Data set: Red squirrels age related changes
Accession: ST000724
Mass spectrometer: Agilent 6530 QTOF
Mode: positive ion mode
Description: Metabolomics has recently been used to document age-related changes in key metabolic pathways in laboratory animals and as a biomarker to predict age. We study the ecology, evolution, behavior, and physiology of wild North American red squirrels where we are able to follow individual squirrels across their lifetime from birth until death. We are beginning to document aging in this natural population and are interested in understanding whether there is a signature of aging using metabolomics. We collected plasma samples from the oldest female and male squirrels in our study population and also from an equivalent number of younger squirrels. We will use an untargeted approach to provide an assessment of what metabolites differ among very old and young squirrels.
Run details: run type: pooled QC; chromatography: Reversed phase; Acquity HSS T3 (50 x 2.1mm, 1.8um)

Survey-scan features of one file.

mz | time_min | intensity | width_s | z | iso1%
295.154 | 15.56 | 2.9e3 | 5 | - | -
233.152 | 15.58 | 5.1e3 | 6 | 1 | 20
387.215 | 15.59 | 7.6e3 | 5 | 1 | 24
365.233 | 15.59 | 3.0e3 | 4 | - | -
139.968 | 15.59 | 2.7e3 | 4 | - | -
391.211 | 15.60 | 3.9e3 | 12 | 1 | 27
194.119 | 15.61 | 6.5e3 | 6 | - | -
369.203 | 15.61 | 3.9e3 | 6 | 1 | 32
347.222 | 15.62 | 9.5e3 | 5 | 1 | 26
369.207 | 15.62 | 4.7e3 | 3 | 1 | 26
515.285 | 15.62 | 4.5e3 | 6 | - | -
140.995 | 15.62 | 3.2e3 | 7 | - | -
537.266 | 15.62 | 3.0e3 | 6 | - | -
530.966 | 15.62 | 2.7e3 | 5 | - | -
547.627 | 15.63 | 3.2e3 | 11 | 3 | 57
545.636 | 15.64 | 3.8e3 | 13 | 3 | 77
547.292 | 15.68 | 4.2e3 | 11 | - | -
337.237 | 15.72 | 4.6e3 | 11 | - | -
251.127 | 15.72 | 4.0e3 | 5 | - | -
200.025 | 15.73 | 2.4e3 | 62 | - | -
201.093 | 15.73 | 2.4e3 | 6 | - | -
387.214 | 15.77 | 1.1e4 | 6 | 1 | 26
139.965 | 15.78 | 3.4e3 | 302 | - | -
140.994 | 15.78 | 2.6e3 | 6 | - | -
560.311 | 15.79 | 3.6e3 | 10 | 3 | 71
365.232 | 15.80 | 3.0e3 | 6 | 1 | 36
315.137 | 15.81 | 4.2e3 | 4 | - | -
535.251 | 15.81 | 3.6e3 | 12 | - | -
561.967 | 15.81 | 3.3e3 | 9 | 3 | 77
235.164 | 15.85 | 8.1e3 | 7 | - | -
186.986 | 15.87 | 2.7e3 | 19 | - | -
211.131 | 15.90 | 2.5e3 | 6 | - | -
211.134 | 15.91 | 2.4e3 | 6 | - | -
277.142 | 15.92 | 1.0e4 | 5 | 1 | 23
255.160 | 15.92 | 6.8e3 | 5 | 1 | 21
537.268 | 15.92 | 2.8e3 | 11 | 1 | 40
576.977 | 15.92 | 2.3e3 | 11 | 3 | 56
335.222 | 15.93 | 2.4e3 | 5 | - | -
272.188 | 15.94 | 2.4e3 | 7 | - | -
574.988 | 15.94 | 2.4e3 | 14 | 3 | 93
